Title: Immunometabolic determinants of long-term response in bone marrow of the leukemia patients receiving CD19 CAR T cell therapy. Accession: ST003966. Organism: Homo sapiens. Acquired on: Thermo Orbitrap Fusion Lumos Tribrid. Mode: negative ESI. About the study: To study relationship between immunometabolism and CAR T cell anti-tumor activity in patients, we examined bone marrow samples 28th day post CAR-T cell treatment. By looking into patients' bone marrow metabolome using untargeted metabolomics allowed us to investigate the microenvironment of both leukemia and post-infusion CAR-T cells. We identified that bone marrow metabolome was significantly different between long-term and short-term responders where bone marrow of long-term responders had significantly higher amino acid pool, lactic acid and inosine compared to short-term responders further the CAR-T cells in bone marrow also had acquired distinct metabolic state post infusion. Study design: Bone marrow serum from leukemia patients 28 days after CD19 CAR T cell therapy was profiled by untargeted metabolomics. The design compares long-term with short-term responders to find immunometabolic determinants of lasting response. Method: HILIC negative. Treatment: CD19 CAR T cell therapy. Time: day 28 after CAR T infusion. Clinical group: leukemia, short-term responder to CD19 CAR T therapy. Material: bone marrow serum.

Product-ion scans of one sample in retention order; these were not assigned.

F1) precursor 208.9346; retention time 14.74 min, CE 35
{"Mz": [112.985,97.065,68.995,59.013], "rel_int": [271,72,999,45]}

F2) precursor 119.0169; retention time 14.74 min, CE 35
{"Mz": [59.013], "rel_int": [999]}

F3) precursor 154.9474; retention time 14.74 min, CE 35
{"Mz": [59.013], "rel_int": [999]}

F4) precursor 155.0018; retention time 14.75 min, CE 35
{"Mz": [59.013], "rel_int": [999]}

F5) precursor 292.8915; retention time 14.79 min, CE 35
{"Mz": [274.880,249.185,236.104,232.924,221.154,220.146,214.913,205.122,193.159,192.115,177.091,136.089,96.960,71.013], "rel_int": [73,54,465,49,999,465,57,64,266,161,70,190,173,157]}

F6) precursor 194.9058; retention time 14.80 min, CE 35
{"Mz": [194.905,177.902,176.895,119.056,116.928,114.027,113.021,112.985,112.014,101.002,90.027,89.054,89.021,88.048,88.015,87.042,76.970,68.995,66.015,61.059,60.053,59.013,41.998], "rel_int": [198,70,67,57,217,283,410,333,171,93,86,114,425,214,117,73,212,999,57,110,81,960,92]}

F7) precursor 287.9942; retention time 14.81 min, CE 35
{"Mz": [59.013], "rel_int": [999]}

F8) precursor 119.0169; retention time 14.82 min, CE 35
{"Mz": [59.013], "rel_int": [999]}

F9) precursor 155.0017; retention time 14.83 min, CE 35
{"Mz": [59.013], "rel_int": [999]}

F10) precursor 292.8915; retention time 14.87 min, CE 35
{"Mz": [274.881,249.186,236.105,232.924,221.154,220.147,205.123,193.160,192.115,177.092,136.089,96.960,71.014], "rel_int": [77,53,462,46,999,521,63,254,156,75,230,195,153]}

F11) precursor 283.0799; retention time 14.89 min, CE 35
{"Mz": [283.079,268.056,166.894,121.058,119.058,74.095,64.920,61.988,60.973,59.014,53.968], "rel_int": [999,245,136,138,130,132,128,127,109,265,112]}

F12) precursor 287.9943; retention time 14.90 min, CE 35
{"Mz": [59.013], "rel_int": [999]}

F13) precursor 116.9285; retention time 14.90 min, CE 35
{"Mz": [116.928,99.925,59.013], "rel_int": [554,999,47]}

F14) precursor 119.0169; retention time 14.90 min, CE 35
{"Mz": [59.013], "rel_int": [999]}

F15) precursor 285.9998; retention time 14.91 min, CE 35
{"Mz": [59.013], "rel_int": [999]}

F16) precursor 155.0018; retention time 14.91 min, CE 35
{"Mz": [59.013], "rel_int": [999]}

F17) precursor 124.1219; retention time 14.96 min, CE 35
{"Mz": [124.121,94.029,88.976,83.005,76.983,66.035,51.929,41.998], "rel_int": [999,115,49,56,46,151,49,164]}

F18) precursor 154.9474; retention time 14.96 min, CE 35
{"Mz": [59.013], "rel_int": [999]}

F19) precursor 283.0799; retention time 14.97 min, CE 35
{"Mz": [283.079,268.056,122.947,79.955,65.908,64.928,61.988,59.014], "rel_int": [999,381,122,125,97,127,148,258]}

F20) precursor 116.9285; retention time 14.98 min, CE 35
{"Mz": [116.928,99.925,59.013], "rel_int": [605,999,47]}

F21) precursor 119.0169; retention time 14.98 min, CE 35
{"Mz": [59.013], "rel_int": [999]}

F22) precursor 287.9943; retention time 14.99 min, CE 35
{"Mz": [59.013], "rel_int": [999]}

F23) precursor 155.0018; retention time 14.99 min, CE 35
{"Mz": [59.013], "rel_int": [999]}

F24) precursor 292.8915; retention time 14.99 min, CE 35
{"Mz": [274.880,249.185,236.105,232.924,221.154,220.146,205.122,193.159,192.115,177.091,136.089,96.960,71.013], "rel_int": [66,59,488,59,999,510,57,304,169,76,221,155,191]}

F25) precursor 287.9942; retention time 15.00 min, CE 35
{"Mz": [172.827,60.017,59.013], "rel_int": [43,107,999]}

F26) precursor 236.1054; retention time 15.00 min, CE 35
{"Mz": [213.895,194.066,177.092,148.053,145.928,132.065,129.035,120.982,61.988,59.893,54.942], "rel_int": [204,198,491,264,184,182,195,184,999,207,180]}
